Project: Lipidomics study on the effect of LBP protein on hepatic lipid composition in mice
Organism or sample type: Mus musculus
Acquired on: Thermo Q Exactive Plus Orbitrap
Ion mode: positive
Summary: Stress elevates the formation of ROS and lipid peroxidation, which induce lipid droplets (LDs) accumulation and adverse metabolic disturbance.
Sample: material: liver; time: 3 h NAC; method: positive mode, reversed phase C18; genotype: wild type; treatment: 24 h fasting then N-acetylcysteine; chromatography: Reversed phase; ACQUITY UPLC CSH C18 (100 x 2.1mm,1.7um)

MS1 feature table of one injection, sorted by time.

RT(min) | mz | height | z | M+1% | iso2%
11.69 | 918.682 | 4.7e5 | - | - | -
11.69 | 678.603 | 4.2e5 | - | - | -
11.71 | 568.565 | 2.3e6 | 1 | 38 | -
11.71 | 750.559 | 7.5e5 | 1 | 46 | -
11.71 | 671.502 | 6.2e5 | 1 | 39 | -
11.71 | 832.658 | 5.7e5 | - | - | -
11.71 | 744.625 | 4.4e5 | - | - | -
11.71 | 796.665 | 4.2e5 | - | - | -
11.71 | 563.537 | 4.1e5 | - | - | -
11.73 | 798.599 | 9.1e5 | 1 | 45 | -
11.73 | 1295.995 | 7.2e5 | 1 | 101 | 50
11.73 | 664.622 | 6.9e5 | - | - | -
11.73 | 652.551 | 6.7e5 | - | - | -
11.76 | 828.646 | 2.2e6 | 1 | 60 | -
11.76 | 856.678 | 1.1e6 | 1 | 64 | 20
11.76 | 828.691 | 1.0e6 | 1 | 49 | -
11.76 | 676.551 | 8.2e5 | 1 | 47 | -
11.76 | 678.566 | 8.2e5 | 1 | 47 | -
11.76 | 1232.805 | 7.8e5 | - | - | -
11.76 | 774.537 | 6.6e5 | - | - | -
11.76 | 706.596 | 4.4e5 | - | - | -
11.76 | 663.540 | 3.8e5 | - | - | -
11.76 | 898.727 | 3.7e5 | - | - | -
11.78 | 806.605 | 5.1e6 | 1 | 52 | -
11.78 | 752.556 | 4.7e6 | 1 | 42 | 13
11.78 | 1227.897 | 4.1e6 | 1 | 86 | -
11.78 | 1222.941 | 2.6e6 | 1 | 74 | -
11.78 | 641.418 | 2.6e6 | 1 | 35 | -
11.78 | 632.597 | 2.0e6 | 1 | 44 | -
11.78 | 690.566 | 1.7e6 | 1 | 51 | -
11.78 | 802.571 | 1.6e6 | 1 | 48 | -
11.78 | 1460.140 | 1.3e6 | 1 | 88 | -
11.78 | 589.554 | 1.0e6 | - | - | -
11.78 | 802.679 | 9.6e5 | - | - | -
11.78 | 770.647 | 9.1e5 | 1 | 45 | -
11.78 | 1510.155 | 7.8e5 | 1 | 94 | -
11.78 | 647.500 | 7.8e5 | - | - | -
11.78 | 393.226 | 7.5e5 | - | - | -
11.78 | 831.694 | 7.5e5 | 1 | 51 | -
11.78 | 654.579 | 6.8e5 | 1 | 41 | -
11.78 | 614.587 | 6.7e5 | - | - | -
11.78 | 480.308 | 5.8e5 | - | - | -
11.78 | 827.673 | 4.2e5 | - | - | -
11.80 | 735.531 | 5.4e5 | 1 | 59 | -
11.80 | 588.571 | 4.1e5 | - | - | -
11.82 | 800.651 | 4.9e6 | 1 | 49 | -
11.82 | 719.558 | 2.2e6 | 1 | 45 | -
11.82 | 994.716 | 2.1e6 | - | - | -
11.82 | 1193.950 | 2.0e6 | - | - | -
11.82 | 651.532 | 1.8e6 | - | - | -
11.82 | 606.581 | 1.2e6 | - | - | -
11.82 | 1233.808 | 7.1e5 | - | - | -
11.82 | 822.634 | 5.4e5 | - | - | -
11.84 | 646.577 | 3.7e6 | 1 | 43 | -
11.84 | 838.628 | 3.5e6 | 1 | 52 | 24
11.84 | 812.613 | 2.6e6 | - | - | -
11.84 | 704.586 | 2.5e6 | 1 | 45 | -
11.84 | 629.549 | 2.4e6 | 1 | 47 | -
11.84 | 1160.003 | 2.2e6 | 1 | 86 | -
11.84 | 1544.254 | 1.6e6 | - | - | -
11.87 | 851.638 | 4.8e6 | 1 | 47 | 24
11.87 | 551.502 | 2.4e6 | 1 | 43 | -
11.87 | 1404.169 | 2.3e6 | 1 | 92 | 53
11.87 | 814.103 | 1.0e6 | - | - | -
11.87 | 1604.311 | 8.1e5 | - | - | -
11.89 | 203.424 | 8.6e6 | 2 | 13 | -
11.89 | 586.540 | 8.3e6 | 1 | 32 | -
11.89 | 203.668 | 5.9e6 | - | - | -
11.89 | 203.674 | 4.2e6 | - | - | -
11.89 | 1630.326 | 1.5e6 | - | - | -
11.89 | 607.470 | 1.5e6 | 1 | 57 | -
11.89 | 204.159 | 6.1e5 | - | - | -
11.91 | 946.717 | 8.3e6 | 1 | 65 | 28
11.93 | 1600.343 | 3.9e6 | 1 | 81 | -
11.93 | 843.664 | 3.2e6 | 1 | 33 | -
11.93 | 846.753 | 7.0e5 | - | - | -
11.95 | 683.500 | 5.0e6 | 1 | 50 | 21
11.95 | 361.273 | 2.9e6 | - | - | -
11.95 | 819.693 | 2.4e6 | 1 | 55 | -
11.95 | 825.622 | 2.2e6 | 1 | 83 | -
11.95 | 1262.045 | 2.0e6 | - | - | -
11.95 | 627.534 | 2.0e6 | 1 | 57 | -
11.95 | 892.678 | 1.9e6 | 1 | 54 | -
11.95 | 301.231 | 1.6e6 | - | - | -
11.95 | 788.073 | 1.0e6 | - | - | -
11.97 | 782.605 | 8.6e6 | 1 | 47 | 10
11.97 | 1212.032 | 6.6e6 | 1 | 90 | 30
11.97 | 714.602 | 5.5e6 | 1 | 52 | 11
11.97 | 595.529 | 3.7e6 | 1 | 38 | -
11.97 | 808.663 | 3.6e6 | - | - | -
11.97 | 693.538 | 1.9e6 | 1 | 52 | -
11.97 | 808.621 | 1.8e6 | - | - | -
11.97 | 287.236 | 1.5e6 | - | - | -
11.97 | 301.223 | 1.4e6 | - | - | -
11.97 | 671.560 | 1.1e6 | - | - | -
11.97 | 646.611 | 7.6e5 | - | - | -
11.97 | 1431.190 | 5.2e5 | - | - | -
11.99 | 633.485 | 8.0e6 | 1 | 36 | 15
11.99 | 653.572 | 2.0e6 | - | - | -
11.99 | 848.616 | 1.4e6 | - | - | -
11.99 | 848.657 | 1.2e6 | 1 | 58 | -
11.99 | 415.211 | 4.4e5 | - | - | -
12.01 | 839.699 | 3.4e6 | 1 | 57 | 17
12.01 | 866.662 | 2.5e6 | 1 | 62 | -
12.01 | 850.783 | 1.4e6 | 1 | 39 | -
12.01 | 896.767 | 9.4e5 | 1 | 72 | -
12.01 | 794.565 | 6.7e5 | - | - | -
12.01 | 735.570 | 6.5e5 | - | - | -
12.01 | 681.483 | 6.3e5 | - | - | -
12.01 | 1288.061 | 5.8e5 | 1 | 89 | -
12.03 | 1238.047 | 4.3e6 | 1 | 90 | 47
12.03 | 620.597 | 2.6e6 | 1 | 39 | -
12.03 | 693.566 | 2.3e6 | 1 | 43 | -
12.03 | 762.635 | 8.6e5 | 1 | 57 | -
12.03 | 200.162 | 5.6e5 | - | - | -
12.03 | 338.341 | 5.1e5 | - | - | -
12.03 | 635.543 | 4.8e5 | - | - | -
12.03 | 744.552 | 4.1e5 | - | - | -
12.03 | 791.563 | 4.1e5 | - | - | -
12.05 | 1264.063 | 8.0e6 | 1 | 92 | 47
12.05 | 621.545 | 5.8e6 | 1 | 41 | -
12.05 | 594.581 | 3.1e6 | 1 | 42 | -
12.05 | 576.570 | 1.6e6 | 1 | 34 | -
12.05 | 845.717 | 7.3e5 | 1 | 70 | -
12.05 | 582.581 | 4.6e5 | - | - | -
12.07 | 552.571 | 1.0e6 | - | - | -
12.07 | 1074.772 | 5.7e5 | - | - | -
12.07 | 723.591 | 3.6e5 | - | - | -
12.11 | 771.637 | 1.5e6 | 1 | 58 | -
12.11 | 615.495 | 4.0e5 | - | - | -
12.13 | 868.677 | 3.0e6 | 1 | 59 | 18
12.15 | 788.616 | 1.3e6 | - | - | -
12.15 | 700.587 | 1.2e6 | 1 | 62 | -
12.15 | 610.613 | 6.8e5 | 1 | 50 | -
12.15 | 705.541 | 4.9e5 | - | - | -
12.15 | 641.512 | 4.2e5 | - | - | -
12.15 | 949.802 | 3.9e5 | - | - | -
12.17 | 758.605 | 4.4e6 | 1 | 45 | -
12.17 | 826.632 | 1.0e6 | 1 | 64 | -
12.17 | 848.657 | 1.0e6 | - | - | -
12.17 | 846.620 | 7.3e5 | 1 | 62 | -
12.17 | 358.367 | 6.8e5 | - | - | -
12.17 | 828.682 | 6.3e5 | - | - | -
12.17 | 711.514 | 6.2e5 | - | - | -
12.17 | 365.304 | 5.2e5 | - | - | -
12.17 | 854.663 | 4.2e5 | - | - | -
12.17 | 676.587 | 3.9e5 | - | - | -
12.19 | 602.587 | 6.8e6 | 1 | 44 | -
12.19 | 337.273 | 6.5e6 | 1 | 28 | -
12.19 | 341.304 | 6.2e6 | 1 | 23 | -
12.19 | 748.584 | 6.0e6 | 1 | 52 | 11
12.19 | 685.517 | 4.4e6 | 1 | 44 | 14
12.19 | 642.579 | 4.4e6 | 1 | 37 | 10
12.19 | 826.674 | 4.3e6 | - | - | -
12.19 | 629.550 | 2.8e6 | 1 | 45 | -
12.19 | 692.619 | 2.7e6 | 1 | 52 | 11
12.19 | 806.605 | 2.4e6 | 1 | 46 | -
12.19 | 647.560 | 2.1e6 | 1 | 52 | -
12.19 | 1290.077 | 2.0e6 | 1 | 86 | 38
12.19 | 367.320 | 1.9e6 | - | - | -
12.19 | 808.663 | 1.4e6 | - | - | -
12.19 | 411.398 | 1.4e6 | 1 | 31 | -
12.19 | 721.717 | 1.2e6 | 1 | 52 | -
12.19 | 1187.748 | 9.5e5 | - | - | -
12.19 | 745.622 | 8.1e5 | - | - | -
12.19 | 428.424 | 7.9e5 | - | - | -
12.19 | 707.702 | 7.5e5 | 1 | 67 | -
12.19 | 920.769 | 6.2e5 | - | - | -
12.19 | 269.226 | 6.0e5 | - | - | -
12.19 | 263.236 | 5.7e5 | - | - | -
12.19 | 1191.778 | 5.1e5 | 1 | 63 | -
12.19 | 770.563 | 4.3e5 | - | - | -
12.19 | 210.133 | 3.6e5 | - | - | -
12.21 | 506.471 | 7.4e6 | 1 | 41 | 7
12.21 | 842.662 | 6.6e6 | 1 | 52 | -
12.21 | 1263.114 | 1.4e6 | - | - | -
12.21 | 566.550 | 1.1e6 | 1 | 37 | -
12.21 | 639.641 | 9.2e5 | - | - | -
12.21 | 796.582 | 7.7e5 | 1 | 44 | -
12.21 | 790.561 | 7.0e5 | - | - | -
12.21 | 466.498 | 6.8e5 | - | - | -
12.21 | 1209.809 | 4.6e5 | 1 | 44 | -
12.21 | 1027.757 | 3.7e5 | - | - | -
12.23 | 792.670 | 6.2e6 | 1 | 52 | 15
12.23 | 695.702 | 3.3e6 | 1 | 46 | 17
12.23 | 800.615 | 2.6e6 | 1 | 45 | 16
12.23 | 681.686 | 2.4e6 | 1 | 57 | -
12.23 | 1237.099 | 2.2e6 | 1 | 110 | 35
12.23 | 638.620 | 1.8e6 | - | - | -
12.23 | 652.635 | 1.2e6 | 1 | 55 | -
12.23 | 667.671 | 9.7e5 | 1 | 42 | -
12.23 | 632.538 | 8.7e5 | 1 | 38 | -
12.23 | 631.619 | 6.5e5 | - | - | -
12.23 | 718.571 | 5.0e5 | - | - | -
12.23 | 202.667 | 4.7e5 | - | - | -
12.23 | 251.200 | 4.4e5 | - | - | -
12.23 | 264.268 | 4.2e5 | - | - | -
12.23 | 911.800 | 4.2e5 | - | - | -
12.23 | 210.079 | 3.9e5 | - | - | -
12.23 | 1043.778 | 3.7e5 | - | - | -
12.25 | 1050.773 | 2.0e6 | 1 | 65 | 37
12.25 | 850.631 | 1.4e6 | 1 | 56 | -
12.25 | 855.738 | 1.3e6 | 1 | 65 | -
12.25 | 848.634 | 1.2e6 | - | - | -
12.25 | 600.506 | 4.1e5 | - | - | -
12.25 | 1182.789 | 3.7e5 | - | - | -
12.25 | 894.694 | 3.6e5 | - | - | -
12.27 | 714.603 | 1.1e6 | - | - | -
12.27 | 673.573 | 6.3e5 | - | - | -
12.27 | 719.557 | 4.4e5 | 1 | 51 | -
12.30 | 837.680 | 1.8e6 | 1 | 50 | -
12.30 | 1289.126 | 1.3e6 | 1 | 81 | 44
12.30 | 1262.170 | 6.3e5 | 1 | 74 | -
12.30 | 718.602 | 4.8e5 | 1 | 54 | -
12.32 | 806.646 | 8.8e6 | 1 | 47 | -
12.32 | 747.733 | 7.6e6 | 1 | 53 | 15
12.32 | 733.717 | 5.2e6 | 1 | 58 | 19
12.32 | 690.650 | 5.0e6 | - | - | -
12.32 | 1314.200 | 4.0e6 | 1 | 86 | -
12.32 | 691.671 | 3.2e6 | 1 | 52 | 18
12.32 | 766.655 | 2.9e6 | 1 | 50 | 13
12.32 | 684.569 | 2.7e6 | 1 | 52 | -
12.32 | 704.666 | 2.4e6 | 1 | 55 | 18
12.32 | 719.702 | 2.0e6 | 1 | 47 | -
12.32 | 824.615 | 1.5e6 | 1 | 55 | -
12.32 | 828.648 | 9.2e5 | 1 | 61 | -
12.32 | 829.723 | 8.1e5 | 1 | 45 | -
12.32 | 856.680 | 7.1e5 | 1 | 67 | -
12.32 | 1452.251 | 6.3e5 | - | - | -
12.32 | 822.620 | 6.2e5 | 1 | 53 | -
12.32 | 610.592 | 5.8e5 | - | - | -
12.32 | 744.589 | 5.1e5 | - | - | -
12.32 | 794.606 | 4.0e5 | - | - | -
12.34 | 1339.881 | 9.2e5 | 1 | 72 | 31
12.34 | 1361.862 | 4.3e5 | 1 | 73 | -
12.36 | 688.586 | 4.0e6 | 1 | 50 | -
12.36 | 693.539 | 1.7e6 | 1 | 44 | -
12.36 | 1288.184 | 1.0e6 | 1 | 85 | -
12.36 | 709.514 | 8.2e5 | 1 | 39 | -
12.36 | 716.615 | 8.2e5 | - | - | -
12.38 | 642.580 | 7.3e6 | 1 | 45 | 10
12.38 | 602.587 | 6.5e6 | 1 | 47 | 13
12.38 | 721.717 | 1.7e6 | 1 | 49 | -
12.38 | 905.834 | 1.3e6 | - | - | -
12.38 | 707.702 | 1.3e6 | 1 | 47 | -
12.38 | 664.634 | 1.1e6 | - | - | -
12.38 | 924.798 | 1.1e6 | - | - | -
12.38 | 658.552 | 6.7e5 | 1 | 49 | -
12.38 | 809.585 | 6.0e5 | - | - | -
12.38 | 678.650 | 5.8e5 | - | - | -
12.38 | 708.512 | 5.3e5 | - | - | -
12.38 | 779.510 | 5.3e5 | 1 | 58 | 25
12.38 | 931.850 | 4.8e5 | 1 | 70 | -
12.38 | 951.818 | 4.5e5 | - | - | -
12.38 | 665.657 | 4.5e5 | - | - | -
12.40 | 668.654 | 5.7e6 | 1 | 51 | 11
12.40 | 804.645 | 6.7e5 | 1 | 58 | -
12.43 | 827.699 | 8.5e6 | 1 | 54 | 17
12.43 | 695.558 | 9.6e5 | - | - | -
12.43 | 774.636 | 6.8e5 | 1 | 60 | -
12.43 | 1315.143 | 5.7e5 | - | - | -
12.43 | 876.684 | 4.8e5 | - | - | -
12.45 | 960.733 | 4.5e6 | 1 | 56 | 18
12.45 | 685.516 | 3.7e6 | 1 | 43 | 14
12.45 | 692.618 | 2.6e6 | 1 | 44 | -
12.45 | 269.226 | 1.5e6 | 1 | 18 | -
12.45 | 647.563 | 1.1e6 | 1 | 52 | -
12.45 | 982.716 | 1.1e6 | 1 | 69 | -
12.45 | 849.681 | 8.9e5 | 1 | 62 | 28
12.45 | 691.606 | 7.9e5 | - | - | -
12.45 | 858.636 | 7.7e5 | - | - | -
12.45 | 605.512 | 7.4e5 | 1 | 43 | -
12.45 | 992.760 | 5.6e5 | - | - | -
12.45 | 363.289 | 5.4e5 | - | - | -
12.45 | 1074.773 | 5.4e5 | 1 | 76 | 41
12.45 | 629.552 | 5.1e5 | - | - | -
12.45 | 628.551 | 4.6e5 | - | - | -
12.47 | 640.623 | 1.1e6 | 1 | 51 | -
12.49 | 833.708 | 4.4e6 | 1 | 54 | 13
12.49 | 200.418 | 2.6e6 | - | - | -
12.49 | 200.424 | 1.7e6 | - | - | -
12.49 | 830.662 | 1.6e6 | 1 | 53 | -
12.49 | 676.587 | 1.6e6 | 1 | 49 | -
12.49 | 200.668 | 1.4e6 | - | - | -
12.49 | 1602.362 | 1.1e6 | - | - | -
12.49 | 200.674 | 8.6e5 | - | - | -
12.49 | 1470.211 | 6.7e5 | 1 | 116 | -
12.49 | 824.169 | 6.0e5 | - | - | -
12.49 | 654.566 | 4.7e5 | - | - | -
12.51 | 839.638 | 3.5e6 | 1 | 52 | 21
12.51 | 690.602 | 1.6e6 | - | - | -
12.51 | 832.620 | 1.3e6 | 1 | 58 | -
12.51 | 626.571 | 1.3e6 | 1 | 32 | -
12.51 | 891.651 | 1.3e6 | 1 | 56 | 17
12.51 | 681.542 | 6.4e5 | 1 | 67 | -
12.51 | 647.501 | 4.5e5 | - | - | -
12.51 | 205.913 | 4.1e5 | - | - | -
12.54 | 631.527 | 1.3e6 | 1 | 39 | -
12.54 | 808.620 | 9.2e5 | 1 | 46 | -
12.56 | 836.656 | 9.4e6 | 1 | 54 | 15
12.56 | 796.665 | 4.5e6 | 1 | 47 | 12
12.56 | 776.652 | 3.6e6 | 1 | 51 | 17
12.56 | 657.542 | 1.5e6 | 1 | 51 | -
12.56 | 652.588 | 1.4e6 | 1 | 53 | -
12.56 | 859.734 | 1.0e6 | 1 | 56 | -
12.56 | 673.516 | 4.7e5 | - | - | -
12.56 | 798.633 | 3.8e5 | - | - | -
12.59 | 672.593 | 1.4e6 | 1 | 45 | -
12.59 | 677.548 | 1.2e6 | 1 | 52 | -
12.59 | 852.630 | 9.3e5 | 1 | 52 | -
12.59 | 655.568 | 7.5e5 | 1 | 37 | -
12.61 | 859.250 | 2.1e6 | 1 | 75 | -
12.61 | 862.266 | 1.0e6 | 1 | 49 | -
12.61 | 873.266 | 7.1e5 | 1 | 88 | 80
12.61 | 878.694 | 5.8e5 | 1 | 34 | -
12.63 | 596.597 | 4.2e6 | 1 | 43 | 9
12.63 | 269.226 | 3.6e6 | 1 | 21 | -
12.63 | 812.697 | 1.6e6 | - | - | -
12.63 | 618.579 | 1.6e6 | 1 | 41 | -
12.63 | 834.675 | 1.4e6 | - | - | -
12.63 | 653.548 | 5.1e5 | - | - | -
12.63 | 924.741 | 4.3e5 | 1 | 73 | -
12.65 | 940.738 | 5.5e5 | 1 | 60 | -
12.65 | 912.704 | 5.5e5 | 1 | 70 | -
12.65 | 831.696 | 3.6e5 | 1 | 74 | -
12.68 | 680.582 | 6.9e6 | 1 | 45 | 10
12.68 | 708.613 | 5.1e6 | 1 | 47 | 13
12.68 | 685.538 | 3.6e6 | 1 | 42 | 10
12.68 | 666.639 | 2.8e6 | 1 | 44 | 12
12.68 | 808.662 | 1.9e6 | 1 | 49 | -
12.68 | 701.511 | 1.5e6 | 1 | 45 | -
12.68 | 688.621 | 1.2e6 | 1 | 39 | -
12.68 | 764.675 | 5.0e5 | - | - | -
12.68 | 750.660 | 4.9e5 | - | - | -
12.68 | 232.115 | 3.6e5 | - | - | -
12.70 | 786.681 | 1.6e6 | - | - | -
12.70 | 721.574 | 1.0e6 | 1 | 46 | -
12.70 | 711.530 | 9.1e5 | - | - | -
12.70 | 714.603 | 7.3e5 | 1 | 46 | -
12.70 | 852.682 | 6.9e5 | 1 | 62 | -
12.70 | 719.558 | 6.4e5 | - | - | -
12.70 | 737.545 | 4.4e5 | - | - | -
12.72 | 656.595 | 6.6e6 | 1 | 41 | 10
12.72 | 690.603 | 4.7e6 | 1 | 49 | 13
12.72 | 616.603 | 4.1e6 | 1 | 47 | -
12.72 | 695.558 | 3.9e6 | 1 | 47 | 11
12.72 | 648.629 | 1.7e6 | 1 | 46 | 11
12.72 | 735.733 | 1.5e6 | 1 | 54 | -
12.72 | 716.618 | 1.4e6 | 1 | 46 | -
12.72 | 721.717 | 1.1e6 | 1 | 48 | -
12.72 | 678.650 | 9.9e5 | 1 | 28 | -
12.72 | 718.633 | 9.0e5 | 1 | 47 | -
12.72 | 779.509 | 7.6e5 | 1 | 58 | -
12.72 | 692.665 | 7.3e5 | 1 | 55 | -
12.72 | 856.677 | 6.7e5 | 1 | 69 | -
12.72 | 672.567 | 6.3e5 | - | - | -
12.72 | 670.610 | 6.1e5 | 1 | 54 | -
12.72 | 673.573 | 5.3e5 | 1 | 41 | -
12.75 | 706.598 | 3.9e6 | 1 | 49 | -
12.75 | 734.629 | 2.6e6 | 1 | 49 | 14
12.75 | 711.556 | 1.5e6 | 1 | 45 | -
12.75 | 657.544 | 1.4e6 | - | - | -
12.75 | 652.587 | 1.4e6 | 1 | 41 | -
12.75 | 640.623 | 1.0e6 | 1 | 43 | -
12.75 | 918.695 | 7.4e5 | 1 | 61 | 23
12.75 | 727.527 | 6.8e5 | - | - | -
12.75 | 1050.773 | 5.3e5 | 1 | 64 | -
12.75 | 760.644 | 4.3e5 | - | - | -
12.75 | 825.701 | 3.8e5 | - | - | -
12.77 | 669.543 | 1.2e6 | 1 | 43 | -
12.77 | 834.636 | 6.4e5 | 1 | 45 | -
12.79 | 608.597 | 7.2e6 | 1 | 41 | 8
12.79 | 630.579 | 4.6e6 | 1 | 40 | 8
12.79 | 590.586 | 2.8e6 | 1 | 42 | -
12.79 | 732.587 | 2.5e6 | 1 | 49 | -
12.79 | 709.717 | 8.1e5 | 1 | 54 | -
12.79 | 652.634 | 6.0e5 | - | - | -
12.79 | 695.701 | 5.0e5 | - | - | -
12.79 | 692.581 | 3.6e5 | - | - | -
12.84 | 820.662 | 5.3e6 | 1 | 46 | 15
12.86 | 653.473 | 5.6e6 | 1 | 44 | -
12.86 | 676.550 | 4.3e6 | 1 | 48 | 12
12.86 | 758.604 | 3.8e6 | 1 | 43 | -
12.86 | 808.619 | 2.2e6 | 1 | 44 | -
12.86 | 669.448 | 1.9e6 | 1 | 45 | -
12.86 | 718.597 | 1.8e6 | 1 | 44 | 22
12.86 | 732.617 | 1.7e6 | 1 | 49 | -
12.86 | 780.669 | 1.7e6 | 1 | 45 | -
12.86 | 660.628 | 8.9e5 | - | - | -
12.86 | 852.686 | 7.1e5 | - | - | -
12.86 | 838.629 | 5.1e5 | 1 | 59 | -
12.86 | 704.581 | 4.6e5 | - | - | -
12.89 | 786.598 | 2.5e6 | 1 | 57 | -
12.89 | 810.598 | 2.2e6 | - | - | -
12.89 | 830.706 | 1.9e6 | 1 | 60 | 14
12.89 | 792.551 | 1.8e6 | 1 | 63 | -
12.89 | 768.552 | 1.4e6 | 1 | 49 | -
12.89 | 789.617 | 6.5e5 | - | - | -
12.89 | 812.609 | 4.3e5 | - | - | -
12.89 | 789.677 | 4.0e5 | - | - | -
